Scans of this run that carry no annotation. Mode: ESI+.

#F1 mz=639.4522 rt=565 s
637.682 ... 1.000; 637.430 ... 0.762; 117.094 ... 0.592; 636.166 ... 0.541; 635.915 ... 0.536; 175.139 ... 0.486; 637.930 ... 0.375; 133.089 ... 0.305; 87.049 ... 0.292; 636.415 ... 0.289; 108.090 ... 0.251; 115.079 ... 0.245; 157.125 ... 0.236; 447.291 ... 0.234; 166.131 ... 0.218; 435.255 ... 0.204; 99.087 ... 0.192; 563.377 ... 0.182; 89.065 ... 0.180; 523.309 ... 0.177; 465.274 ... 0.174; 635.667 ... 0.172; 505.338 ... 0.167; 449.265 ... 0.157; 621.422 ... 0.157; 391.233 ... 0.151; 389.255 ... 0.148; 637.072 ... 0.147; 581.354 ... 0.143; 410.259 ... 0.140; 463.287 ... 0.139; 177.118 ... 0.139; 233.180 ... 0.139; 636.741 ... 0.133

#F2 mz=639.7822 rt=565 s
637.685 ... 1.000; 637.427 ... 0.869; 117.095 ... 0.679; 637.937 ... 0.586; 115.080 ... 0.445; 638.183 ... 0.373; 133.090 ... 0.362; 175.137 ... 0.333; 87.049 ... 0.316; 157.125 ... 0.277; 108.091 ... 0.259; 389.254 ... 0.257; 505.337 ... 0.253; 89.064 ... 0.251; 563.379 ... 0.244; 447.295 ... 0.238; 407.226 ... 0.236; 99.085 ... 0.235; 636.164 ... 0.211; 465.269 ... 0.208; 233.181 ... 0.197; 636.423 ... 0.191; 177.118 ... 0.186; 377.219 ... 0.180; 621.421 ... 0.177; 537.327 ... 0.172; 313.197 ... 0.165; 319.175 ... 0.163; 491.318 ... 0.163; 581.351 ... 0.162; 331.212 ... 0.161; 349.185 ... 0.160; 363.201 ... 0.160; 421.239 ... 0.155; 523.315 ... 0.155; 636.738 ... 0.152

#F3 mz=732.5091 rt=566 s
117.095 ... 1.000; 175.137 ... 0.505; 157.126 ... 0.497; 87.049 ... 0.463; 108.091 ... 0.443; 115.079 ... 0.411; 728.996 ... 0.371; 233.178 ... 0.343; 89.065 ... 0.308; 99.084 ... 0.296; 729.487 ... 0.263; 148.007 ... 0.255; 133.090 ... 0.251; 678.113 ... 0.224; 505.336 ... 0.224; 177.116 ... 0.211; 137.112 ... 0.198; 447.289 ... 0.183; 519.328 ... 0.173; 389.247 ... 0.172; 730.002 ... 0.172; 144.081 ... 0.170; 729.244 ... 0.170; 678.449 ... 0.167; 667.425 ... 0.165; 393.211 ... 0.164; 563.378 ... 0.164; 679.115 ... 0.163; 593.387 ... 0.156; 521.323 ... 0.144; 621.418 ... 0.141; 454.285 ... 0.136; 672.792 ... 0.135; 730.128 ... 0.134

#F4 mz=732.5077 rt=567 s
117.095 ... 1.000; 175.137 ... 0.691; 87.049 ... 0.609; 108.091 ... 0.531; 729.494 ... 0.518; 148.007 ... 0.502; 728.997 ... 0.491; 115.079 ... 0.472; 157.127 ... 0.458; 133.091 ... 0.435; 99.085 ... 0.415; 177.116 ... 0.388; 233.177 ... 0.379; 389.249 ... 0.336; 563.374 ... 0.335; 502.258 ... 0.324; 679.460 ... 0.288; 730.009 ... 0.279; 89.065 ... 0.279; 717.471 ... 0.276; 678.109 ... 0.273; 678.440 ... 0.273; 447.290 ... 0.270; 717.808 ... 0.264; 729.234 ... 0.253; 621.416 ... 0.239; 520.267 ... 0.233; 505.328 ... 0.230; 623.404 ... 0.224; 477.303 ... 0.220; 535.347 ... 0.213; 703.137 ... 0.206; 166.095 ... 0.205; 137.113 ... 0.201; 405.253 ... 0.185; 491.320 ... 0.183

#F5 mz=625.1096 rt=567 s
622.031 ... 1.000; 623.035 ... 0.175; 540.006 ... 0.110; 117.095 ... 0.054; 477.992 ... 0.036; 558.017 ... 0.034; 175.136 ... 0.033; 157.126 ... 0.030; 89.065 ... 0.025; 115.081 ... 0.023; 421.245 ... 0.022; 455.987 ... 0.022; 505.335 ... 0.022; 133.089 ... 0.021; 447.296 ... 0.021

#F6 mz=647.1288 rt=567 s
447.291 ... 1.000; 389.247 ... 0.903; 644.754 ... 0.902; 117.096 ... 0.791; 644.423 ... 0.671; 505.331 ... 0.635; 175.138 ... 0.618; 644.082 ... 0.585; 563.372 ... 0.559; 133.090 ... 0.512; 645.086 ... 0.483; 87.049 ... 0.473; 621.417 ... 0.464; 625.081 ... 0.438; 115.079 ... 0.406; 476.301 ... 0.403; 313.204 ... 0.387; 349.182 ... 0.369; 331.206 ... 0.364; 407.231 ... 0.361; 409.269 ... 0.354; 624.749 ... 0.336; 625.420 ... 0.330; 418.255 ... 0.318; 639.395 ... 0.283; 157.126 ... 0.280; 581.349 ... 0.278; 645.425 ... 0.266; 390.254 ... 0.248; 645.482 ... 0.246; 233.177 ... 0.245; 371.238 ... 0.236; 448.296 ... 0.236

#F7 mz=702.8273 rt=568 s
133.091 ... 1.000; 117.096 ... 0.920; 700.451 ... 0.552; 175.137 ... 0.551; 99.085 ... 0.446; 157.125 ... 0.435; 700.108 ... 0.414; 177.116 ... 0.391; 233.179 ... 0.375; 447.290 ... 0.361; 87.049 ... 0.332; 700.780 ... 0.294; 115.080 ... 0.285; 701.115 ... 0.260; 108.090 ... 0.252; 699.476 ... 0.250; 435.260 ... 0.246; 446.280 ... 0.242; 639.392 ... 0.235; 89.065 ... 0.234; 151.090 ... 0.224; 132.109 ... 0.219; 683.449 ... 0.219; 505.331 ... 0.216; 697.443 ... 0.215; 521.329 ... 0.212; 349.183 ... 0.210; 389.253 ... 0.202

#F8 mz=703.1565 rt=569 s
117.095 ... 1.000; 133.090 ... 0.654; 175.137 ... 0.640; 87.049 ... 0.581; 89.064 ... 0.539; 99.085 ... 0.497; 115.080 ... 0.440; 700.456 ... 0.432; 700.781 ... 0.412; 157.127 ... 0.404; 177.117 ... 0.372; 144.080 ... 0.362; 700.111 ... 0.343; 609.383 ... 0.332; 233.176 ... 0.326; 648.447 ... 0.306; 347.210 ... 0.275; 389.245 ... 0.267; 410.260 ... 0.265; 463.289 ... 0.259; 697.436 ... 0.256; 419.263 ... 0.250; 701.117 ... 0.250; 479.283 ... 0.247

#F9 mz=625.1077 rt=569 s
622.030 ... 1.000; 623.033 ... 0.185; 540.006 ... 0.106; 117.094 ... 0.057; 477.988 ... 0.057; 447.296 ... 0.052; 175.136 ... 0.045; 558.021 ... 0.036; 389.256 ... 0.035; 475.995 ... 0.034; 133.089 ... 0.031; 505.337 ... 0.030; 157.125 ... 0.030; 537.325 ... 0.028; 87.048 ... 0.027; 421.245 ... 0.027; 233.176 ... 0.027; 108.090 ... 0.024; 393.973 ... 0.024; 563.369 ... 0.023; 115.079 ... 0.023; 595.368 ... 0.022; 455.988 ... 0.021; 493.302 ... 0.020

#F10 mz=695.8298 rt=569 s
692.782 ... 1.000; 693.120 ... 0.977; 693.454 ... 0.844; 693.788 ... 0.501; 639.764 ... 0.259; 639.424 ... 0.228; 133.090 ... 0.225; 117.095 ... 0.205; 694.124 ... 0.179; 694.203 ... 0.151; 640.093 ... 0.117; 99.085 ... 0.113; 693.952 ... 0.111; 175.137 ... 0.104; 177.116 ... 0.098; 157.126 ... 0.093; 87.049 ... 0.091; 115.079 ... 0.090; 403.254 ... 0.089; 475.304 ... 0.083; 395.253 ... 0.079; 410.259 ... 0.076; 468.302 ... 0.075; 447.283 ... 0.070; 425.263 ... 0.069; 461.285 ... 0.069; 493.303 ... 0.065; 454.284 ... 0.065; 389.239 ... 0.064; 463.286 ... 0.062; 433.267 ... 0.061; 446.291 ... 0.060; 449.274 ... 0.060; 692.439 ... 0.058; 519.334 ... 0.058; 388.249 ... 0.057

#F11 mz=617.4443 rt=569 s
615.067 ... 1.000; 614.737 ... 0.999; 117.096 ... 0.998; 615.409 ... 0.754; 133.089 ... 0.622; 175.137 ... 0.587; 540.010 ... 0.549; 389.256 ... 0.527; 614.401 ... 0.514; 614.150 ... 0.487; 613.897 ... 0.480; 615.738 ... 0.477; 505.335 ... 0.454; 87.050 ... 0.437; 447.297 ... 0.435; 403.253 ... 0.408; 89.066 ... 0.385; 157.125 ... 0.384; 177.114 ... 0.376; 490.313 ... 0.368; 432.274 ... 0.337; 374.233 ... 0.326; 115.080 ... 0.317; 377.216 ... 0.308; 233.178 ... 0.305; 461.796 ... 0.302; 351.227 ... 0.234; 433.274 ... 0.234; 435.256 ... 0.232; 371.242 ... 0.230; 108.091 ... 0.225; 461.287 ... 0.220; 409.274 ... 0.211; 99.086 ... 0.210; 558.018 ... 0.195; 151.088 ... 0.186

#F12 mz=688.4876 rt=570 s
685.459 ... 1.000; 685.216 ... 0.740; 684.966 ... 0.570; 685.713 ... 0.475; 175.137 ... 0.425; 117.095 ... 0.357; 115.080 ... 0.319; 133.090 ... 0.298; 685.768 ... 0.290; 685.965 ... 0.238; 233.178 ... 0.224; 686.107 ... 0.224; 87.049 ... 0.223; 99.084 ... 0.212; 435.260 ... 0.183; 447.288 ... 0.183; 421.243 ... 0.176; 177.115 ... 0.174; 157.126 ... 0.173; 89.065 ... 0.171; 595.365 ... 0.167; 363.204 ... 0.157; 405.248 ... 0.157; 686.445 ... 0.156; 305.164 ... 0.153; 391.232 ... 0.150; 449.273 ... 0.147; 419.265 ... 0.138; 319.176 ... 0.134; 523.314 ... 0.131; 389.255 ... 0.130; 637.412 ... 0.129; 537.326 ... 0.127; 639.398 ... 0.124; 667.430 ... 0.124

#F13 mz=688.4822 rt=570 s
685.459 ... 1.000; 685.214 ... 0.998; 684.965 ... 0.752; 117.095 ... 0.679; 685.715 ... 0.488; 133.090 ... 0.435; 175.137 ... 0.434; 99.085 ... 0.414; 685.760 ... 0.398; 115.080 ... 0.312; 157.126 ... 0.306; 87.050 ... 0.297; 686.100 ... 0.295; 389.252 ... 0.290; 447.293 ... 0.285; 108.090 ... 0.279; 177.115 ... 0.272; 685.969 ... 0.271; 89.065 ... 0.262; 449.273 ... 0.221; 391.231 ... 0.204; 686.415 ... 0.202; 463.288 ... 0.200; 653.409 ... 0.196; 233.177 ... 0.192; 461.293 ... 0.191; 593.386 ... 0.184; 439.279 ... 0.178; 563.353 ... 0.170; 651.428 ... 0.169; 419.264 ... 0.166; 535.349 ... 0.162; 403.251 ... 0.160

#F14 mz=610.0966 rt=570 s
175.138 ... 1.000; 117.095 ... 0.971; 389.252 ... 0.738; 447.294 ... 0.637; 99.085 ... 0.634; 108.090 ... 0.623; 377.220 ... 0.550; 157.126 ... 0.548; 87.049 ... 0.532; 493.301 ... 0.500; 133.090 ... 0.497; 505.338 ... 0.492; 435.259 ... 0.486; 233.178 ... 0.483; 563.374 ... 0.456; 313.201 ... 0.405; 551.345 ... 0.405; 177.116 ... 0.394; 89.064 ... 0.392; 319.176 ... 0.370; 115.080 ... 0.325; 333.189 ... 0.320; 391.233 ... 0.305; 607.394 ... 0.293; 449.272 ... 0.264; 521.324 ... 0.264

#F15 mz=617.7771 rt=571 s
117.095 ... 1.000; 614.736 ... 0.779; 447.294 ... 0.689; 615.069 ... 0.633; 540.008 ... 0.591; 389.255 ... 0.540; 615.402 ... 0.535; 133.090 ... 0.454; 615.740 ... 0.423; 432.275 ... 0.412; 175.136 ... 0.406; 461.293 ... 0.333; 331.215 ... 0.304; 313.200 ... 0.296; 505.336 ... 0.291; 115.081 ... 0.287; 371.242 ... 0.272; 558.018 ... 0.270; 233.178 ... 0.266; 490.312 ... 0.262; 377.216 ... 0.252; 403.251 ... 0.244; 157.127 ... 0.237; 563.380 ... 0.227; 87.049 ... 0.221; 519.341 ... 0.218; 99.086 ... 0.214; 319.175 ... 0.214; 433.277 ... 0.210; 609.380 ... 0.210; 490.815 ... 0.201; 409.271 ... 0.199; 380.250 ... 0.197; 477.991 ... 0.195; 157.112 ... 0.193; 461.800 ... 0.188

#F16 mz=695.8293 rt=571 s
693.117 ... 1.000; 693.454 ... 0.898; 692.781 ... 0.859; 117.096 ... 0.510; 693.788 ... 0.503; 639.425 ... 0.340; 673.781 ... 0.315; 673.451 ... 0.288; 133.090 ... 0.282; 89.064 ... 0.270; 175.135 ... 0.267; 639.761 ... 0.254; 694.117 ... 0.251; 694.196 ... 0.235; 447.288 ... 0.205; 115.080 ... 0.202; 177.114 ... 0.201; 674.117 ... 0.195; 99.085 ... 0.182; 157.125 ... 0.162; 463.289 ... 0.156; 233.178 ... 0.146; 433.274 ... 0.143; 498.319 ... 0.143; 549.355 ... 0.143; 432.275 ... 0.133; 563.382 ... 0.132; 349.188 ... 0.131; 410.258 ... 0.126; 505.327 ... 0.126; 692.425 ... 0.120; 87.048 ... 0.116; 389.254 ... 0.114; 144.079 ... 0.113; 108.090 ... 0.112; 255.159 ... 0.112

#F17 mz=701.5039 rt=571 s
698.457 ... 1.000; 698.124 ... 0.893; 698.793 ... 0.651; 117.095 ... 0.530; 697.789 ... 0.427; 175.136 ... 0.407; 133.090 ... 0.399; 115.079 ... 0.396; 505.334 ... 0.309; 157.126 ... 0.299; 699.465 ... 0.259; 87.048 ... 0.251; 699.135 ... 0.246; 99.084 ... 0.239; 177.117 ... 0.209; 233.179 ... 0.204; 108.091 ... 0.196; 679.453 ... 0.195; 389.249 ... 0.167; 447.291 ... 0.154; 371.241 ... 0.154; 697.443 ... 0.152; 527.333 ... 0.150; 437.236 ... 0.145; 549.362 ... 0.145; 424.274 ... 0.142; 405.249 ... 0.142; 649.428 ... 0.140; 621.422 ... 0.139

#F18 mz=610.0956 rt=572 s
117.095 ... 1.000; 447.296 ... 0.905; 175.136 ... 0.894; 389.255 ... 0.885; 505.337 ... 0.798; 157.126 ... 0.659; 99.085 ... 0.630; 133.090 ... 0.558; 377.215 ... 0.534; 115.081 ... 0.511; 108.090 ... 0.501; 563.376 ... 0.470; 87.049 ... 0.437; 233.179 ... 0.437; 435.254 ... 0.418; 493.297 ... 0.360; 391.235 ... 0.357; 313.202 ... 0.353; 331.210 ... 0.338; 551.342 ... 0.296; 549.363 ... 0.277; 607.395 ... 0.263; 409.263 ... 0.252; 448.295 ... 0.240; 410.757 ... 0.238

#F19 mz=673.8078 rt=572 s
672.185 ... 1.000; 671.935 ... 0.757; 133.090 ... 0.385; 117.095 ... 0.367; 157.127 ... 0.310; 175.137 ... 0.301; 115.079 ... 0.275; 405.249 ... 0.261; 89.064 ... 0.241; 87.050 ... 0.231; 108.090 ... 0.225; 670.760 ... 0.217; 449.273 ... 0.214; 99.085 ... 0.207; 671.089 ... 0.194; 233.178 ... 0.189; 670.697 ... 0.165; 507.318 ... 0.161; 391.232 ... 0.161; 670.950 ... 0.156; 505.336 ... 0.151; 421.239 ... 0.140; 447.297 ... 0.140; 493.300 ... 0.139; 389.250 ... 0.135; 435.259 ... 0.132; 651.432 ... 0.131; 671.433 ... 0.131

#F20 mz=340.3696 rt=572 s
88.080 ... 1.000; 270.318 ... 0.083

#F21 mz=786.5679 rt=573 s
117.095 ... 1.000; 447.295 ... 0.779; 389.252 ... 0.755; 175.137 ... 0.623; 233.178 ... 0.610; 621.423 ... 0.593; 505.337 ... 0.576; 766.505 ... 0.510; 157.125 ... 0.502; 563.380 ... 0.490; 766.176 ... 0.465; 766.844 ... 0.387; 679.465 ... 0.372; 186.128 ... 0.367; 732.153 ... 0.342; 732.481 ... 0.341; 99.085 ... 0.338; 737.500 ... 0.315; 622.417 ... 0.255; 115.080 ... 0.251; 727.143 ... 0.244; 764.526 ... 0.235; 732.821 ... 0.233; 108.091 ... 0.230; 506.342 ... 0.224; 331.212 ... 0.212; 767.176 ... 0.211; 215.148 ... 0.195; 87.049 ... 0.188; 118.099 ... 0.177; 782.856 ... 0.173

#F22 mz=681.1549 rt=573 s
678.108 ... 1.000; 678.444 ... 0.985; 678.780 ... 0.935; 117.096 ... 0.506; 679.455 ... 0.466; 133.090 ... 0.430; 679.111 ... 0.411; 175.137 ... 0.385; 115.080 ... 0.248; 108.090 ... 0.246; 233.177 ... 0.242; 447.282 ... 0.234; 505.326 ... 0.232; 157.125 ... 0.221; 177.116 ... 0.210; 659.108 ... 0.194; 89.064 ... 0.189; 563.374 ... 0.177; 658.777 ... 0.177; 87.048 ... 0.167; 395.255 ... 0.159; 497.320 ... 0.159; 625.416 ... 0.158; 99.085 ... 0.158; 469.291 ... 0.155; 393.216 ... 0.154; 349.185 ... 0.153; 625.083 ... 0.151; 477.303 ... 0.148; 433.282 ... 0.144; 389.244 ... 0.143; 382.226 ... 0.142; 637.406 ... 0.131; 504.329 ... 0.126; 419.264 ... 0.125; 367.226 ... 0.125

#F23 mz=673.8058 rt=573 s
672.186 ... 1.000; 117.096 ... 0.798; 671.935 ... 0.750; 175.136 ... 0.557; 133.090 ... 0.471; 115.079 ... 0.419; 157.127 ... 0.404; 99.085 ... 0.382; 389.256 ... 0.333; 108.091 ... 0.296; 87.049 ... 0.291; 177.116 ... 0.275; 505.328 ... 0.265; 233.177 ... 0.253; 447.293 ... 0.253; 391.231 ... 0.249; 421.239 ... 0.241; 419.265 ... 0.232; 393.209 ... 0.222; 89.064 ... 0.210; 361.226 ... 0.209; 461.292 ... 0.201; 468.301 ... 0.197; 349.182 ... 0.195; 395.259 ... 0.190

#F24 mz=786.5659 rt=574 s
766.507 ... 1.000; 117.095 ... 0.758; 505.335 ... 0.729; 175.137 ... 0.648; 389.254 ... 0.648; 563.380 ... 0.632; 447.295 ... 0.586; 766.173 ... 0.580; 621.418 ... 0.563; 766.843 ... 0.489; 186.128 ... 0.475; 679.464 ... 0.454; 737.501 ... 0.423; 233.177 ... 0.387; 115.080 ... 0.356; 157.126 ... 0.277; 764.529 ... 0.228; 764.860 ... 0.220; 506.340 ... 0.209; 680.463 ... 0.208; 157.109 ... 0.207

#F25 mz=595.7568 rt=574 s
117.095 ... 1.000; 447.293 ... 0.980; 389.254 ... 0.959; 505.339 ... 0.957; 331.211 ... 0.699; 449.275 ... 0.586; 175.137 ... 0.546; 115.078 ... 0.526; 133.089 ... 0.523; 87.047 ... 0.520; 108.091 ... 0.514; 563.376 ... 0.437; 391.232 ... 0.412; 565.357 ... 0.395; 142.940 ... 0.378; 233.178 ... 0.371; 137.111 ... 0.369; 99.084 ... 0.357; 446.293 ... 0.348; 448.292 ... 0.328; 405.252 ... 0.325; 333.186 ... 0.300; 429.279 ... 0.297; 503.327 ... 0.276; 157.126 ... 0.272; 347.205 ... 0.272; 564.385 ... 0.257; 81.038 ... 0.255; 592.378 ... 0.255; 445.269 ... 0.251; 507.318 ... 0.251

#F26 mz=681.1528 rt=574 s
117.096 ... 1.000; 678.777 ... 0.887; 678.441 ... 0.875; 678.109 ... 0.824; 175.137 ... 0.548; 679.456 ... 0.544; 447.294 ... 0.502; 658.772 ... 0.475; 659.110 ... 0.441; 563.375 ... 0.422; 133.090 ... 0.396; 99.084 ... 0.361; 389.250 ... 0.345; 679.115 ... 0.330; 115.079 ... 0.327; 505.330 ... 0.315; 87.048 ... 0.308; 233.177 ... 0.303; 621.417 ... 0.284; 498.317 ... 0.275; 659.444 ... 0.275; 177.116 ... 0.271; 157.127 ... 0.265; 440.269 ... 0.261; 527.332 ... 0.258; 89.064 ... 0.253; 556.356 ... 0.245; 411.253 ... 0.242; 469.291 ... 0.241; 677.755 ... 0.238; 144.080 ... 0.231; 393.216 ... 0.217; 349.186 ... 0.214; 108.092 ... 0.206; 382.228 ... 0.201; 433.279 ... 0.201

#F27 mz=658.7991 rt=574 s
117.097 ... 1.000; 175.137 ... 0.785; 87.049 ... 0.694; 99.085 ... 0.591; 157.127 ... 0.549; 133.090 ... 0.521; 656.425 ... 0.519; 419.264 ... 0.505; 449.273 ... 0.482; 89.065 ... 0.476; 177.117 ... 0.432; 656.089 ... 0.418; 447.298 ... 0.409; 655.443 ... 0.394; 81.037 ... 0.387; 115.080 ... 0.378; 389.253 ... 0.369; 361.222 ... 0.358; 407.225 ... 0.347; 657.085 ... 0.335; 377.219 ... 0.323; 347.209 ... 0.319; 521.334 ... 0.310; 405.247 ... 0.304; 505.334 ... 0.279; 655.965 ... 0.277

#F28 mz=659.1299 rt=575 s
117.095 ... 1.000; 87.049 ... 0.728; 133.090 ... 0.580; 175.135 ... 0.517; 99.085 ... 0.473; 115.080 ... 0.409; 447.296 ... 0.406; 157.126 ... 0.366; 405.249 ... 0.365; 108.091 ... 0.343; 389.251 ... 0.341; 391.234 ... 0.337; 621.423 ... 0.309; 349.184 ... 0.288; 177.116 ... 0.287; 449.274 ... 0.280; 233.175 ... 0.273; 89.062 ... 0.270; 505.337 ... 0.248; 639.397 ... 0.239; 656.424 ... 0.236; 656.084 ... 0.235; 425.272 ... 0.231

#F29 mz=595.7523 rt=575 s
142.942 ... 1.000; 117.095 ... 0.753; 389.255 ... 0.686; 447.295 ... 0.643; 108.090 ... 0.392; 87.049 ... 0.382; 505.336 ... 0.377; 175.136 ... 0.316; 331.214 ... 0.298; 563.375 ... 0.281; 157.125 ... 0.254; 99.086 ... 0.245; 371.244 ... 0.243; 133.088 ... 0.242; 521.328 ... 0.227; 233.179 ... 0.220; 445.281 ... 0.218; 391.233 ... 0.216; 405.249 ... 0.203; 186.128 ... 0.185; 448.292 ... 0.183; 504.325 ... 0.179; 446.296 ... 0.172; 313.197 ... 0.166; 380.250 ... 0.163; 347.206 ... 0.161; 449.270 ... 0.159; 475.308 ... 0.159

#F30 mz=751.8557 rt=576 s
117.095 ... 1.000; 175.137 ... 0.724; 157.127 ... 0.645; 108.090 ... 0.627; 99.085 ... 0.533; 87.049 ... 0.526; 679.458 ... 0.485; 133.090 ... 0.484; 621.416 ... 0.480; 115.080 ... 0.459; 137.110 ... 0.450; 697.458 ... 0.444; 447.294 ... 0.427; 505.336 ... 0.415; 177.116 ... 0.387; 233.176 ... 0.364; 563.375 ... 0.359; 737.503 ... 0.343; 438.291 ... 0.280; 749.145 ... 0.279; 496.329 ... 0.272; 166.132 ... 0.268; 389.250 ... 0.268; 748.798 ... 0.262; 89.064 ... 0.256; 697.797 ... 0.256; 749.498 ... 0.249; 461.291 ... 0.244; 698.465 ... 0.231; 333.190 ... 0.204

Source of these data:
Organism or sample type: Mus musculus
MS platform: impact
Extract: 50% methanol
Health: healthy
Method: LC-MS C18 positive ESI, maXis Impact
Latitude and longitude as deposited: 32.84 N, 117.26 W
Treatment: uninfected control
Material: feces
Infection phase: pre
Time: day 0 post-infection
Tags: Chagas, fecal, Trypanosoma cruzi
